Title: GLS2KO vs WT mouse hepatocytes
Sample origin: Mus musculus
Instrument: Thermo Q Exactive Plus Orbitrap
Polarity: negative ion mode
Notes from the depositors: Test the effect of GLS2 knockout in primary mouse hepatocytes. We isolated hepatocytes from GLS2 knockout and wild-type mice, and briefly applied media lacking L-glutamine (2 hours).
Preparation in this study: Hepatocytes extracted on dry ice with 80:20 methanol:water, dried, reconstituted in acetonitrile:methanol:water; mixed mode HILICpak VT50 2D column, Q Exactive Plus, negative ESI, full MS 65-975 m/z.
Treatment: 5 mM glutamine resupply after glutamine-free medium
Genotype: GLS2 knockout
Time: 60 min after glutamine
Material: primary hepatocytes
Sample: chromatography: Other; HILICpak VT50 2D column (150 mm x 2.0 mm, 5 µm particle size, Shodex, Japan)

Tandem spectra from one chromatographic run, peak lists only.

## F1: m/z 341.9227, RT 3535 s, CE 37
<mz>63.164 71.832 74.195 79.399 81.178 118.678 126.905 139.009 314.371</mz>
<RelativeIntensity>2 4 2 2 2 1 100 2 2</RelativeIntensity>

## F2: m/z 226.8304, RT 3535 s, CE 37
<mz>95.906 99.926 101.062 226.831</mz>
<RelativeIntensity>2 79 2 100</RelativeIntensity>

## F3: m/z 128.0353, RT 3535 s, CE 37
<mz>50.939 63.078 76.367 80.465 80.634 102.364 125.439 128.035</mz>
<RelativeIntensity>18 13 17 14 16 16 16 100</RelativeIntensity>

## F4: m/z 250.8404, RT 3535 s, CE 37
<mz>100.946 125.156 126.905 250.842</mz>
<RelativeIntensity>100 3 16 18</RelativeIntensity>

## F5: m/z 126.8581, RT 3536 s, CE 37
<mz>126.905 127.051</mz>
<RelativeIntensity>100 1</RelativeIntensity>

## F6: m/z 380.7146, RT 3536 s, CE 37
<mz>126.905 380.715</mz>
<RelativeIntensity>100 10</RelativeIntensity>

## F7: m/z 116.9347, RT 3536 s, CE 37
<mz>65.015 73.029 90.010 99.926 101.009 116.935</mz>
<RelativeIntensity>12 89 15 18 9 100</RelativeIntensity>

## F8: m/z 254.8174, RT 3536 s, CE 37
<mz>63.188 76.302 99.173 118.758 124.756 126.905 197.745 254.819</mz>
<RelativeIntensity>2 2 2 2 2 100 3 10</RelativeIntensity>

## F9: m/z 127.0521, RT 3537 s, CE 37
<mz>126.905 127.049</mz>
<RelativeIntensity>100 1</RelativeIntensity>

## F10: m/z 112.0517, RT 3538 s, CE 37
<mz>72.055 112.052</mz>
<RelativeIntensity>6 100</RelativeIntensity>

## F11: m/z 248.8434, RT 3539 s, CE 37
<mz>71.940 81.870 98.949 126.905 133.916 190.876 224.999 248.845</mz>
<RelativeIntensity>3 1 100 10 2 1 2 14</RelativeIntensity>

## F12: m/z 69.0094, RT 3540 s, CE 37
<mz>55.805 61.365 69.010</mz>
<RelativeIntensity>3 3 100</RelativeIntensity>

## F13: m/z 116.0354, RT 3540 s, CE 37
<mz>51.583 55.823 59.806 87.802 89.015</mz>
<RelativeIntensity>11 11 13 15 100</RelativeIntensity>

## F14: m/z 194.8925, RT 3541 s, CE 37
<mz>50.422 72.039 72.498 126.905 162.300</mz>
<RelativeIntensity>2 3 4 100 3</RelativeIntensity>

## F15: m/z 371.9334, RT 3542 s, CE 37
<mz>126.905</mz>
<RelativeIntensity>100</RelativeIntensity>

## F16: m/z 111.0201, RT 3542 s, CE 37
<mz>50.466 51.360 57.131 62.809 72.351 74.582 111.020</mz>
<RelativeIntensity>49 50 51 51 100 61 64</RelativeIntensity>

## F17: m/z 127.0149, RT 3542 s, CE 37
<mz>126.905</mz>
<RelativeIntensity>100</RelativeIntensity>

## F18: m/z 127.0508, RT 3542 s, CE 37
<mz>126.905</mz>
<RelativeIntensity>100</RelativeIntensity>

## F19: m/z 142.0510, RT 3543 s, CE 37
<mz>52.836 63.067 80.397 99.757 129.350</mz>
<RelativeIntensity>92 95 81 100 93</RelativeIntensity>

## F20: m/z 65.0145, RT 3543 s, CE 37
<mz>64.007 65.014</mz>
<RelativeIntensity>6 100</RelativeIntensity>

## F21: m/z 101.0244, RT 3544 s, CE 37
<mz>84.951</mz>
<RelativeIntensity>100</RelativeIntensity>

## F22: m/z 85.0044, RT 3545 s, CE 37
<mz>57.993 71.310 71.314 85.004</mz>
<RelativeIntensity>5 3 2 100</RelativeIntensity>

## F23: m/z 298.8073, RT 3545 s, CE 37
<mz>53.622 73.280 117.817 126.905 138.520 269.474</mz>
<RelativeIntensity>15 13 14 100 15 17</RelativeIntensity>

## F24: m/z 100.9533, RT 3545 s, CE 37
<mz>84.951</mz>
<RelativeIntensity>100</RelativeIntensity>

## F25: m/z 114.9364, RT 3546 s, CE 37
<mz>68.012 72.369 73.041 89.817 114.936</mz>
<RelativeIntensity>4 7 9 4 100</RelativeIntensity>

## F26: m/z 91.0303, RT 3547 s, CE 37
<mz>60.050 60.544 70.802 70.806 71.056 79.785 91.030</mz>
<RelativeIntensity>21 17 45 64 20 18 100</RelativeIntensity>

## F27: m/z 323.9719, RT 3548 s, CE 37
<mz>102.056 113.839 126.905 129.986 165.890 169.109 174.896 251.950</mz>
<RelativeIntensity>3 2 100 1 2 2 2 9</RelativeIntensity>

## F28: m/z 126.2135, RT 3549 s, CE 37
<mz>59.978 95.395 126.212</mz>
<RelativeIntensity>57 67 100</RelativeIntensity>

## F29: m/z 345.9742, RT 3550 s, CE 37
<mz>51.525 64.354 70.687 71.694 100.946 133.066 177.156 238.313</mz>
<RelativeIntensity>14 14 15 32 100 15 15 16</RelativeIntensity>

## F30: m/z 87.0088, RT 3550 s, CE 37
<mz>57.568 60.163 73.441 79.486 87.009</mz>
<RelativeIntensity>78 87 87 87 100</RelativeIntensity>

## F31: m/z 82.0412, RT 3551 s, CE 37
<mz>67.212 70.105 70.248 73.718 82.041</mz>
<RelativeIntensity>41 58 39 49 100</RelativeIntensity>

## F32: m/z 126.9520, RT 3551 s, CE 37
<mz>126.905 127.048</mz>
<RelativeIntensity>100 1</RelativeIntensity>

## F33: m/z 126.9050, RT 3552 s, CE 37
<mz>126.905 127.048</mz>
<RelativeIntensity>100 1</RelativeIntensity>

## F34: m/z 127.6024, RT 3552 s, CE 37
<mz>58.946 98.112</mz>
<RelativeIntensity>88 100</RelativeIntensity>

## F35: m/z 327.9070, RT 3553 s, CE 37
<mz>126.905</mz>
<RelativeIntensity>100</RelativeIntensity>

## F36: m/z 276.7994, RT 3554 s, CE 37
<mz>126.905 276.800</mz>
<RelativeIntensity>100 85</RelativeIntensity>

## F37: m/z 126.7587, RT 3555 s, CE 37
<mz>126.905 127.049</mz>
<RelativeIntensity>100 1</RelativeIntensity>

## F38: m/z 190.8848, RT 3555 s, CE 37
<mz>50.526 70.564 74.312 155.620 174.890 190.885</mz>
<RelativeIntensity>2 2 2 2 30 100</RelativeIntensity>

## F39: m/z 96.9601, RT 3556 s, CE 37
<mz>66.910 79.957 94.992 96.960</mz>
<RelativeIntensity>7 7 7 100</RelativeIntensity>

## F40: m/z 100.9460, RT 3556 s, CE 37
<mz>84.951 100.946</mz>
<RelativeIntensity>4 100</RelativeIntensity>

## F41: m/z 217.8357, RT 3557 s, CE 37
<mz>61.228 72.282 91.801 102.316 126.905 133.660 215.873 217.836</mz>
<RelativeIntensity>7 13 6 6 52 6 7 100</RelativeIntensity>

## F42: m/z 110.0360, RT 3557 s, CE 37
<mz>58.030 63.153 68.810 69.644 72.573 77.360 79.619 87.817</mz>
<RelativeIntensity>100 62 65 66 78 63 67 65</RelativeIntensity>

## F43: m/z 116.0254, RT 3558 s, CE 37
<mz>51.370 54.105 77.555 89.015 95.315 112.191 116.026</mz>
<RelativeIntensity>12 10 13 100 12 10 90</RelativeIntensity>

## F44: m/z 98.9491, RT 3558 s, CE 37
<mz>82.954 98.949</mz>
<RelativeIntensity>4 100</RelativeIntensity>

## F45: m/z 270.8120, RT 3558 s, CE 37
<mz>126.905 270.813</mz>
<RelativeIntensity>100 2</RelativeIntensity>

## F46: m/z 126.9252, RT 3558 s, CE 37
<mz>126.905 127.049</mz>
<RelativeIntensity>100 1</RelativeIntensity>

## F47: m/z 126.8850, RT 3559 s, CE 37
<mz>126.905 127.051</mz>
<RelativeIntensity>100 1</RelativeIntensity>

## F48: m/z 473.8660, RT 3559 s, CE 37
<mz>53.137 62.848 69.698 89.653 98.844 114.734 126.905 171.650 276.799 359.430</mz>
<RelativeIntensity>3 4 4 4 4 4 97 3 100 4</RelativeIntensity>

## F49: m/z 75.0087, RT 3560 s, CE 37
<mz>72.993 75.009</mz>
<RelativeIntensity>9 100</RelativeIntensity>

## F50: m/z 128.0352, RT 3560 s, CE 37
<mz>56.827 75.761 128.035</mz>
<RelativeIntensity>21 20 100</RelativeIntensity>

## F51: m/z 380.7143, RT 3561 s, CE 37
<mz>126.905 380.715</mz>
<RelativeIntensity>100 12</RelativeIntensity>

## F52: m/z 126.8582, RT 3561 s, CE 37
<mz>126.905 127.049</mz>
<RelativeIntensity>100 1</RelativeIntensity>

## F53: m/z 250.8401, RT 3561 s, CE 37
<mz>100.946 124.042 126.905 250.841</mz>
<RelativeIntensity>100 4 10 9</RelativeIntensity>

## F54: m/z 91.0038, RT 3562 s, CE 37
<mz>66.364 70.795 73.780</mz>
<RelativeIntensity>14 100 18</RelativeIntensity>

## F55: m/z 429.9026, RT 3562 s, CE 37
<mz>62.822 63.504 70.356 72.556 126.905 132.691 165.425 202.754 425.697</mz>
<RelativeIntensity>13 9 10 16 100 9 10 10 12</RelativeIntensity>

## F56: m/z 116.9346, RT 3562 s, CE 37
<mz>73.030 90.010 99.009 116.935</mz>
<RelativeIntensity>100 14 14 82</RelativeIntensity>

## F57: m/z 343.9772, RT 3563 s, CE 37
<mz>52.866 67.590 72.358 98.949 102.563 104.789 209.015 232.644 258.433 272.136</mz>
<RelativeIntensity>3 4 8 100 4 4 4 4 4 4</RelativeIntensity>

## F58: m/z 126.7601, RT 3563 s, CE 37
<mz>126.905</mz>
<RelativeIntensity>100</RelativeIntensity>

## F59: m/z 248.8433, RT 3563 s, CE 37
<mz>71.939 98.949 126.905 248.844</mz>
<RelativeIntensity>1 100 12 16</RelativeIntensity>

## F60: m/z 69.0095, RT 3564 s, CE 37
<mz>53.701 63.897 69.009</mz>
<RelativeIntensity>3 5 100</RelativeIntensity>

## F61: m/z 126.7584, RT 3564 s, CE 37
<mz>126.905</mz>
<RelativeIntensity>100</RelativeIntensity>

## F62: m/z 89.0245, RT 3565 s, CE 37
<mz>71.014 74.378 89.024</mz>
<RelativeIntensity>12 12 100</RelativeIntensity>

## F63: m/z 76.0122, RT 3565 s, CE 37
<mz>58.744 72.573 73.996 76.012</mz>
<RelativeIntensity>11 13 9 100</RelativeIntensity>

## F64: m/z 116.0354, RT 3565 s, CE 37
<mz>50.974 55.027 89.015 94.961</mz>
<RelativeIntensity>14 14 100 13</RelativeIntensity>

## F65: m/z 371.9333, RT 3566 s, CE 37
<mz>126.905</mz>
<RelativeIntensity>100</RelativeIntensity>

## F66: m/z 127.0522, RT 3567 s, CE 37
<mz>126.905</mz>
<RelativeIntensity>100</RelativeIntensity>

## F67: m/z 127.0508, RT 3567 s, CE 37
<mz>126.905</mz>
<RelativeIntensity>100</RelativeIntensity>

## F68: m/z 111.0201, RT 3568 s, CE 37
<mz>72.498 81.297 105.448 107.281 111.020</mz>
<RelativeIntensity>64 45 52 58 100</RelativeIntensity>

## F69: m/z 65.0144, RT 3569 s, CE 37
<mz>64.007 65.014</mz>
<RelativeIntensity>6 100</RelativeIntensity>

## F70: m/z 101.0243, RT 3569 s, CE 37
<mz>84.951</mz>
<RelativeIntensity>100</RelativeIntensity>

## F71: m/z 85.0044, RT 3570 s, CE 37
<mz>57.994 85.004</mz>
<RelativeIntensity>7 100</RelativeIntensity>

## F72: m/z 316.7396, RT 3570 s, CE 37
<mz>126.905 177.996 212.129 316.740</mz>
<RelativeIntensity>25 2 3 100</RelativeIntensity>

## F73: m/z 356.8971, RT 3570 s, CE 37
<mz>69.191 71.314 74.445 87.374 115.477 126.905 160.762 188.154</mz>
<RelativeIntensity>2 11 2 2 2 100 2 3</RelativeIntensity>

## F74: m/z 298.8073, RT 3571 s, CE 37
<mz>72.103 108.111 126.905 138.033 258.878 260.223</mz>
<RelativeIntensity>31 11 100 11 12 11</RelativeIntensity>

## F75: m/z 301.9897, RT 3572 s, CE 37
<mz>52.819 72.596 102.056 126.905 238.201</mz>
<RelativeIntensity>2 3 3 100 2</RelativeIntensity>

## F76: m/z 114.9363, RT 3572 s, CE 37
<mz>54.304 58.840 61.663 72.367 114.936</mz>
<RelativeIntensity>4 3 3 6 100</RelativeIntensity>

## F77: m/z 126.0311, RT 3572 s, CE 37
<mz>61.709 126.031</mz>
<RelativeIntensity>24 100</RelativeIntensity>

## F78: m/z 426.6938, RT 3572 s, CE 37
<mz>53.523 68.506 72.350 72.354 81.329 96.245 113.305 126.905 164.424 276.799</mz>
<RelativeIntensity>3 4 4 5 4 4 3 50 4 100</RelativeIntensity>

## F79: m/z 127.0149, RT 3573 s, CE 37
<mz>126.905 127.049</mz>
<RelativeIntensity>100 1</RelativeIntensity>

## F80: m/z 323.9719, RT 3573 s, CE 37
<mz>102.056 121.870 126.905 165.890 218.761 251.950</mz>
<RelativeIntensity>2 1 100 6 1 9</RelativeIntensity>

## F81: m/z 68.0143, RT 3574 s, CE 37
<mz>50.003 64.116 68.014</mz>
<RelativeIntensity>100 4 99</RelativeIntensity>

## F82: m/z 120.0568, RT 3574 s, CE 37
<mz>57.960 78.554 120.057</mz>
<RelativeIntensity>7 10 100</RelativeIntensity>

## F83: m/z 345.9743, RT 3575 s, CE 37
<mz>100.946 150.101 263.107 278.040</mz>
<RelativeIntensity>100 12 14 14</RelativeIntensity>

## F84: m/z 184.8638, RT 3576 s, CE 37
<mz>77.905 126.905 176.808 184.864</mz>
<RelativeIntensity>4 100 4 47</RelativeIntensity>

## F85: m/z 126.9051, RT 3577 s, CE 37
<mz>126.905</mz>
<RelativeIntensity>100</RelativeIntensity>

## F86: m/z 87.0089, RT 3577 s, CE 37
<mz>60.690 62.667 72.366</mz>
<RelativeIntensity>93 100 95</RelativeIntensity>

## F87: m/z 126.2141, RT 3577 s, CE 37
<mz>50.855 61.310 63.183 126.216</mz>
<RelativeIntensity>27 21 25 100</RelativeIntensity>

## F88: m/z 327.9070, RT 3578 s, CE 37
<mz>126.905</mz>
<RelativeIntensity>100</RelativeIntensity>

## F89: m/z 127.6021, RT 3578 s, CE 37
<mz>51.207 53.317 62.575</mz>
<RelativeIntensity>100 95 90</RelativeIntensity>

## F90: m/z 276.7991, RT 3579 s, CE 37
<mz>126.905 276.800</mz>
<RelativeIntensity>100 87</RelativeIntensity>

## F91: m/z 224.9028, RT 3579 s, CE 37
<mz>97.932 100.946 126.905 152.938 198.984</mz>
<RelativeIntensity>4 3 100 2 2</RelativeIntensity>

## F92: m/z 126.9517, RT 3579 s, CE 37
<mz>126.905 127.050</mz>
<RelativeIntensity>100 1</RelativeIntensity>

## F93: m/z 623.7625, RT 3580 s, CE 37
<mz>126.905 218.183 276.800 386.256 409.288 461.099 470.240 480.465</mz>
<RelativeIntensity>55 6 100 7 9 8 8 7</RelativeIntensity>

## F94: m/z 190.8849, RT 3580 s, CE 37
<mz>53.131 60.574 72.297 72.743 84.574 105.432 174.890 190.885</mz>
<RelativeIntensity>3 3 6 3 3 3 32 100</RelativeIntensity>

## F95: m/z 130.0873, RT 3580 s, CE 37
<mz>51.167 59.085 59.390 77.963</mz>
<RelativeIntensity>100 82 80 86</RelativeIntensity>

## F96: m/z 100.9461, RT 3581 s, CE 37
<mz>84.951 100.946</mz>
<RelativeIntensity>4 100</RelativeIntensity>

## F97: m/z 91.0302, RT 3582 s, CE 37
<mz>63.737 91.030</mz>
<RelativeIntensity>9 100</RelativeIntensity>

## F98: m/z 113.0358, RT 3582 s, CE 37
<mz>55.145 68.996 72.737</mz>
<RelativeIntensity>6 100 7</RelativeIntensity>

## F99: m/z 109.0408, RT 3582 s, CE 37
<mz>59.907 67.030 72.359 109.041</mz>
<RelativeIntensity>17 100 18 37</RelativeIntensity>

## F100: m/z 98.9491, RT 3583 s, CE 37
<mz>82.954 98.949</mz>
<RelativeIntensity>4 100</RelativeIntensity>
